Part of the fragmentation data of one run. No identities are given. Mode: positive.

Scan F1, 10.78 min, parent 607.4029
195.0350	100
607.4008	65
589.4700	56
383.2227	32
572.4877	19
343.2004	18
335.2617	17
589.5160	16
334.2333	16
116.9689	13
134.9778	10
571.4990	10
286.2603	9
590.4457	7
124.0084	6
79.0554	6
123.1166	6
353.2521	5
311.2490	5
239.1508	4
95.0859	4
93.0707	4
565.5180	3

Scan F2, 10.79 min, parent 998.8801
413.3773	100
665.6005	45
981.8254	39
981.8716	34
963.8561	31
981.9120	19
681.5877	10
384.3296	6
401.3474	5
109.0647	5
395.3571	5
939.8446	4
395.3743	3

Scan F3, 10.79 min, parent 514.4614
413.3693	100
496.5080	58
497.3677	25
109.0681	18
102.0924	12
102.1253	10
270.2873	9
97.0679	8
496.4758	6
133.0865	5
395.3569	4

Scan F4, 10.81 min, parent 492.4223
80.0496	100
163.0759	92
133.0655	63
145.0651	50
105.0698	45
107.0500	42
457.1945	30
265.1227	23
159.0817	23
121.0621	21
339.1632	19
189.0892	19
267.1063	17
325.1468	17
351.1609	16
171.0812	15
321.1499	12
91.0559	12
115.0582	11
307.1301	11
239.1064	11
119.0513	10
131.0516	9
77.0397	9
233.1057	8
277.1232	8
251.1039	7
235.0751	7

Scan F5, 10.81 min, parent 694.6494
413.3812	100
676.6893	31
677.5418	13
694.6430	8
395.3701	7
676.6503	7
676.6310	4
410.4272	3
97.0665	3

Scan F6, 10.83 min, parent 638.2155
638.2164	100
620.6188	90
381.3835	14
621.4989	13
355.3675	13
46.0687	12
382.3934	11
356.3702	8
335.2472	8
556.4563	7
621.4733	7
620.5347	6
100.1144	6
296.3384	6
619.6050	6
603.4693	5
603.4921	5
602.5424	5
619.6190	4
334.2377	4
339.3246	3
540.4816	3

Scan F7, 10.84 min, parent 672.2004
80.0492	100
654.5905	83
654.5369	34
654.6074	28
159.0760	25
587.4650	24
181.0853	21
397.3433	18
395.3637	18
613.5253	17
325.1400	16
241.2104	16
163.0765	14
439.3892	14
107.0484	12
637.5047	11
109.1048	7
147.0777	5
121.0657	5
455.3324	5
269.2463	4
253.1169	4

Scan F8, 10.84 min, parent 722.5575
663.4530	100
607.3896	54
495.2655	50
551.3300	45
439.2017	11
60.0828	6

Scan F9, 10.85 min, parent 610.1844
355.0675	100
610.1777	43
281.0506	43
266.9984	42
221.0833	39
400.9823	24
73.0484	14
147.0657	12
415.0335	11
326.9659	9
356.0716	6
371.0984	5
489.0525	5
577.1223	4

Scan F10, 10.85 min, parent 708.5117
663.4514	100
607.3893	69
551.3269	55
708.5077	50
495.2642	47
439.2010	12
685.4340	11
383.1412	4
608.3846	3
664.4519	3

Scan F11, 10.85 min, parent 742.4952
80.0509	100
742.4911	71
663.4465	71
495.2644	38
607.3875	37
551.3259	36
439.1998	8
383.1355	3

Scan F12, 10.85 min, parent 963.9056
963.9062	100
645.6298	56
945.8957	16
663.6384	16
381.3857	7
927.8728	6
495.2639	5
364.3645	2
551.3373	2

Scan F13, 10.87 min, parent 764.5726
102.1276	100
663.4528	22
607.3833	19
551.3218	16
663.4243	10
495.2666	10
495.2487	6
439.2055	5
102.0936	4
665.4538	4

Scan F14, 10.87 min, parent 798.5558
136.1128	100
663.4545	31
798.5496	22
551.3290	16
607.3896	15
495.2644	13
91.0558	10
685.4355	4
686.4411	4

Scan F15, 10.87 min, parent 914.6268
663.4509	100
607.3899	29
252.1800	20
235.1550	16
551.3289	13
495.2707	10
680.4736	7
207.1615	5
664.4728	3

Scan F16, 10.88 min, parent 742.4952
80.0510	100
663.4525	78
742.4939	68
495.2661	52
607.3918	47
551.3295	45
439.2049	19
383.1408	7
327.0771	3

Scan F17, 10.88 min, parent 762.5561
495.2630	100
762.5620	78
551.3266	46
439.1975	34
100.1127	33
607.3872	27
80.0517	20
663.4515	20
663.4701	10
607.4103	10
383.1421	6
496.2714	5
439.2435	5
100.0766	4

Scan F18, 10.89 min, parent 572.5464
554.5147	100
282.2806	36
264.2680	16
536.4971	10
300.2902	9
518.4949	6
265.2547	5
252.2734	4
536.5264	4

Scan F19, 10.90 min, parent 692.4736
184.0738	100
495.2649	92
663.4561	50
607.3958	43
551.5167	41
551.3240	39
554.5110	33
607.3769	32
551.3467	26
663.4302	22
264.2584	17
252.2692	14
282.2804	11
692.4817	8
265.2481	7
254.2899	7
439.2023	6
97.0980	4

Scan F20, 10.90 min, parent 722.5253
722.5274	100
663.4534	85
607.3911	53
495.2672	42
551.3295	42
439.2060	9
60.0836	6
383.1461	3

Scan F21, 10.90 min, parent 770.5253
108.0814	100
685.4351	71
495.2627	41
551.3302	22
663.4507	16
702.4136	15
607.3945	10
439.2037	9
383.1382	8
607.3758	6
106.0896	4
93.0609	4
439.2333	3
686.4476	3

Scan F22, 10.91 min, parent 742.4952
80.0514	100
663.4512	71
742.4919	58
607.3899	40
551.3281	31
495.2677	29
439.2038	8

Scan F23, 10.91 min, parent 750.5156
495.2675	100
663.4520	79
551.3264	61
607.3893	60
88.1134	42
439.2012	27
80.0530	16
383.1365	8
88.0782	8
664.4526	5
439.2341	5
742.5137	4
665.4553	4
283.2482	3

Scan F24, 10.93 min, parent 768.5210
735.6400	100
106.0869	36
768.5135	13
750.6072	9
585.4809	7
579.5483	6
588.5255	6
508.4968	5
88.0769	5
750.6672	5
733.6180	4
750.5743	4
607.3723	3

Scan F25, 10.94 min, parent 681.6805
664.4564	100
608.3938	55
645.6274	49
552.3306	44
496.2698	43
381.3846	20
495.2650	16
440.2079	13
663.6393	13
551.3260	9
665.4608	8
607.3881	6
439.2044	6
364.3572	5
384.1428	4
383.1410	3

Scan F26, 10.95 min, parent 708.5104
663.4531	100
708.5127	52
607.3914	52
495.2692	44
551.3281	41
439.2032	9
384.3294	9
383.1430	3

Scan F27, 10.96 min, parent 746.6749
665.5967	100
701.6202	51
384.3291	39
401.3538	34
683.6071	19
746.6837	4
355.3022	3
666.5995	3
184.0752	3

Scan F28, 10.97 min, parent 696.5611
424.3651	100
423.3579	97
80.0510	74
678.6868	56
497.2670	48
678.5880	42
381.3657	42
678.6162	39
678.7242	35
665.6530	35
382.3918	29
679.5854	28
647.6776	28
414.3619	28
679.5505	21
678.6674	21
677.6556	21
415.3673	17
639.5187	14
619.6341	13
263.2436	13
493.3864	12
423.3814	11
424.3427	8
81.0718	7
637.6467	7
121.1004	6
424.3986	6

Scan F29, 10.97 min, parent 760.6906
665.5962	100
701.6163	54
384.3278	32
401.3503	29
683.6121	20
760.6816	16
697.6455	4
580.5348	4
355.2910	3

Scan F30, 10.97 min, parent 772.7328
575.4955	100
311.2601	78
384.3240	60
695.6566	60
339.2863	52
695.6358	47
665.5958	29
772.7294	25
414.3711	23
713.6275	22
713.6622	21
401.3569	17
184.0733	16
665.5609	15
579.6000	13
713.6993	12
339.3067	12
431.3926	9
575.5347	9
367.3030	8
340.2979	7
312.2668	6
754.5982	5
737.5617	5
548.4814	5
665.6174	3
593.5146	3

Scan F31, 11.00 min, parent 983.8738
983.8711	100
665.5952	88
723.5972	33
965.8622	23
401.3526	20
384.3236	16
683.6070	12
947.8302	6
947.8713	4

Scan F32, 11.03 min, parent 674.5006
639.5767	100
358.3120	56
384.3293	37
657.5859	31
375.3415	18
401.3600	15
657.6202	10
105.0699	7
401.3363	6
674.5024	6
639.5261	4
266.2449	4
657.4549	3
657.4974	3

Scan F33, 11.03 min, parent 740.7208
645.6290	100
681.6487	97
381.3849	23
663.6220	12
547.4667	10
663.6498	8
364.3548	7
663.6624	6
664.6120	5
663.6382	5
484.3893	4
667.6444	3
646.6279	3
100.1141	3

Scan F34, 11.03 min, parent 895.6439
751.5233	100
195.0378	94
701.6138	92
665.5927	34
751.5900	34
683.5965	30
523.3261	24
819.1887	20
751.6223	20
665.6196	18
401.3409	14
384.3270	14
701.6373	9
751.4726	5

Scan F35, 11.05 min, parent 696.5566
637.6143	100
80.0517	87
424.3751	44
678.5927	36
639.4899	31
678.6154	24
660.5499	23
619.6101	23
314.3391	22
381.3820	18
678.5814	16
619.5964	15
385.3214	12
95.0901	9
175.1481	8
678.6816	8
80.9486	5
296.3159	5

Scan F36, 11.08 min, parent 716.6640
401.3525	100
384.3268	88
681.5989	88
699.5831	54
698.6420	54
639.5830	54
657.5709	51
297.2415	44
639.5574	39
358.3120	33
680.6380	32
575.4922	30
685.6432	28
667.6373	25
386.3393	24
667.5867	23
367.3073	19
700.6033	17
681.5726	17
667.6151	17
663.5651	17
403.3703	17
699.6223	13
375.3287	13
663.5775	13
639.6064	12
353.2996	12
282.2761	11

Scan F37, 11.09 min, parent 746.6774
665.5975	100
701.6184	49
401.3520	38
384.3287	36
723.5997	26
683.6099	22
746.6758	5
339.2880	5
285.2411	5
355.3002	4
549.4822	4

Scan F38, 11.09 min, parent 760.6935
665.5966	100
701.6214	48
401.3526	34
384.3271	27
683.6093	23
760.6852	14
666.6018	5
355.3053	3

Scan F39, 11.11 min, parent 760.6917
665.5958	100
701.6180	61
384.3242	32
401.3534	29
707.6000	27
683.6042	19
355.3011	3

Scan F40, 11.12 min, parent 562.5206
545.2576	100
562.5139	46
276.2697	23
290.2850	21
173.0812	21
155.0700	14
278.2825	10
544.4814	9
544.5015	9
345.1501	7
264.2719	6
546.2504	5
544.5289	5
273.2558	3

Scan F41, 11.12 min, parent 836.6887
401.2880	100
665.5937	95
701.6224	76
239.2375	49
383.2761	48
683.5925	28
384.3329	24
801.5536	23
765.5411	16
783.5798	14
127.0395	13
384.3193	12
639.5714	12
136.1116	11
836.6941	11
145.0497	11
751.5371	11
137.1322	10
665.5656	10
401.3515	10
702.6292	8
701.6711	8
390.2440	8
665.6448	8
639.5410	7
341.2789	7
257.2365	6
365.2784	6

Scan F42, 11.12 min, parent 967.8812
967.8756	100
667.6114	65
665.5961	52
949.8696	23
401.3514	22
384.3226	14
386.3392	14
683.5891	4
403.3644	3
668.6288	2
576.5303	2

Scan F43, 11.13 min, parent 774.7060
724.6036	100
665.5920	20
701.6285	14
774.7108	14
729.6566	9
384.3273	9
701.6022	7
74.0983	5
693.6428	5
477.3531	5
683.6138	4
401.3487	4
725.6043	4

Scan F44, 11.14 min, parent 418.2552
201.1125	100
401.2201	75
46.0688	52
129.0541	46
183.1045	40
111.0450	37
101.0608	14
329.1545	12
400.3114	11
191.1055	11
83.0514	10
329.1746	10
311.1582	8
135.0823	7
55.0580	4

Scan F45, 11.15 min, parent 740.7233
681.6516	100
645.6104	56
385.3286	46
645.6385	45
381.3842	30
663.6372	23
386.3479	22
384.3174	20
384.3393	19
666.6129	18
364.3558	14
402.3547	12
356.2991	10
355.3067	9
667.6107	7
290.2805	7
105.0693	6
132.0902	6
100.1127	5
646.6321	5
131.0834	5
402.3408	4
355.2806	4
401.3532	4
204.0797	4
118.0774	4
173.1228	4
145.1032	3

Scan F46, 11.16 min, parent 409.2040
409.2057	100
147.0856	31
133.0651	30
134.0677	21
106.0746	16
105.0703	15
182.0885	14
123.1150	7
91.0534	6
107.0488	6
149.0233	4
181.0864	2
101.0620	2
79.0554	1
57.0719	1

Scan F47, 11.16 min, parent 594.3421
576.5375	100
576.5929	89
355.0578	52
576.5590	22
290.2755	16
278.2880	15
266.9985	15
46.0692	6

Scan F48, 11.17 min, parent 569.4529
569.4528	100
551.5289	60
279.2904	18
278.2769	10
265.2817	10
264.2686	9
552.4618	9
533.5148	8
521.5057	8
252.2805	6
181.0815	5
266.2834	4
195.0366	3

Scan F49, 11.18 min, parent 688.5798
670.6274	100
653.6189	64
388.3446	60
343.0149	59
389.3562	58
164.0935	58
385.3356	54
670.6115	53
358.0681	47
387.3473	47
652.5829	35
402.3536	34
375.3358	33
405.3648	30
342.0212	29
433.0999	28
386.3445	27
223.0844	26
345.0040	21
432.0650	19
432.1064	19
105.0701	19
221.0847	19
404.3648	18
384.3338	18
431.0944	14
430.0920	14
357.0672	13

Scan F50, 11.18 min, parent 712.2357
712.2402	100
694.5987	38
523.4827	38
688.6258	33
649.6369	21
645.6177	19
381.3965	16
667.6538	16
46.0683	15
569.4519	10
688.6517	5
388.3473	4
384.3385	4

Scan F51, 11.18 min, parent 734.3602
717.6183	100
681.6016	97
663.5999	58
717.3300	53
717.3629	43
681.5703	42
734.3571	27
384.3246	27
417.3362	25
155.0663	23
699.5920	20
173.0835	20
670.6096	19
667.5845	19
666.5886	19
345.1592	19
712.5344	13
313.2820	13
703.5969	13
299.2621	13
401.3456	10
399.3645	10
699.6096	10
373.1854	10
271.2025	8
199.1012	7
717.4990	7
399.3504	5

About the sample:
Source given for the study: unidentified soil organisms
Acquired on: TripleTOF 5600
Study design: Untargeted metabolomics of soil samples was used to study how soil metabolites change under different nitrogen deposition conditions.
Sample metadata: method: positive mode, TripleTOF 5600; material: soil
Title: Nitrogen deposition soil samples
Repository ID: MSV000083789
